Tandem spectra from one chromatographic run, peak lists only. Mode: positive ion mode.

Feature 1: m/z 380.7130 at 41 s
	252.0722 → 1000
	162.0771 → 240
	192.0513 → 182
	234.0616 → 150
	188.0563 → 146
	136.0610 → 127
	206.0666 → 105
	253.0745 → 53
	148.0612 → 26
	173.0929 → 21

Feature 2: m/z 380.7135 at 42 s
	252.0718 → 1000
	162.0771 → 249
	192.0514 → 185
	234.0615 → 166
	136.0611 → 157
	188.0560 → 145
	206.0664 → 102
	253.0743 → 48
	145.0957 → 37
	173.0914 → 33
	147.1105 → 23
	201.0873 → 21

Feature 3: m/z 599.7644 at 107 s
	136.0753 → 1000
	348.1171 → 220
	302.1008 → 136
	234.1448 → 120
	235.1436 → 117
	173.0542 → 112
	137.0787 → 104
	345.1746 → 98
	175.0699 → 98
	373.1349 → 93
	433.2433 → 92
	203.0661 → 83
	472.2057 → 61
	245.0771 → 57

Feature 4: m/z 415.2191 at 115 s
	187.1080 → 1000
	201.1231 → 454
	229.1510 → 131
	70.0662 → 115
	156.1033 → 79
	188.1105 → 77
	202.1240 → 73
	136.0764 → 71
	86.0984 → 66
	129.1030 → 62
	183.1114 → 61
	159.0769 → 57
	141.1032 → 52
	175.1206 → 41

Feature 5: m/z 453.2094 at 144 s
	120.0805 → 1000
	177.1015 → 542
	255.1447 → 319
	343.2084 → 220
	205.0967 → 144
	175.1192 → 130
	272.1706 → 99
	121.0842 → 95
	178.1065 → 88
	173.0558 → 77
	158.0911 → 76
	288.0832 → 69
	191.1161 → 60
	244.0921 → 56

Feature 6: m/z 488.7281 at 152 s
	120.0804 → 1000
	255.1443 → 290
	343.2089 → 203
	177.1016 → 122
	458.2349 → 106
	288.0826 → 101
	121.0836 → 96
	175.1181 → 91
	272.1716 → 90
	276.1333 → 69
	173.0557 → 54
	359.1172 → 50
	129.0647 → 48
	191.1178 → 43

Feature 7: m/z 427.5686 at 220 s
	180.1016 → 1000
	120.0807 → 400
	207.1127 → 175
	129.1014 → 132
	181.1037 → 97
	215.1373 → 73
	244.1671 → 67
	86.0974 → 60
	126.0903 → 54
	162.0928 → 50
	144.0794 → 43
	226.1188 → 40
	121.0837 → 38
	84.0812 → 36

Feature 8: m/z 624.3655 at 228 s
	622.0289 → 1000
	540.0058 → 107
	477.9893 → 42
	558.0168 → 37
	475.9920 → 23

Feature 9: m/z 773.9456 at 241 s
	480.2780 → 1000
	462.2674 → 528
	126.0219 → 331
	481.2818 → 320
	337.2527 → 197
	355.2622 → 158
	463.2711 → 153
	498.2893 → 109
	482.2794 → 102
	338.2553 → 58
	464.2703 → 46
	499.2921 → 43
	356.2678 → 43
	319.2425 → 40

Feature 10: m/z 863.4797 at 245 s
	187.1076 → 1000
	159.0909 → 693
	244.1658 → 324
	233.1644 → 270
	555.3463 → 201
	120.0816 → 181
	559.2817 → 178
	559.7855 → 159
	383.2271 → 150
	615.8279 → 134
	792.4020 → 133
	261.1573 → 131
	510.2533 → 117
	322.1566 → 115

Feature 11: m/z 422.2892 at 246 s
	299.1383 → 1000
	120.0824 → 234
	300.1410 → 203
	244.1653 → 143
	110.0719 → 118
	301.1507 → 111
	86.0970 → 98
	187.1397 → 83
	271.1441 → 80
	136.0746 → 69
	199.1812 → 64
	215.1367 → 63
	225.0987 → 60
	239.1194 → 54

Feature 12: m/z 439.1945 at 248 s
	149.0954 → 1000
	245.1530 → 230
	150.0985 → 138
	201.1269 → 61
	246.1578 → 61
	127.0736 → 58
	120.0794 → 48
	159.0924 → 42
	274.2158 → 34
	263.1656 → 30
	203.1428 → 28
	110.0702 → 28
	141.0221 → 25
	137.0958 → 25

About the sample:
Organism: Mus musculus
Instrument: impact
Study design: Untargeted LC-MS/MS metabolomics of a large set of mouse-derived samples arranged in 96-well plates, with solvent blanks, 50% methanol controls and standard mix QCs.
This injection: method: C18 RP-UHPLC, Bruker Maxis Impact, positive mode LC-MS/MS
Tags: GNPS, Metabolomics, mus musculus
Accession: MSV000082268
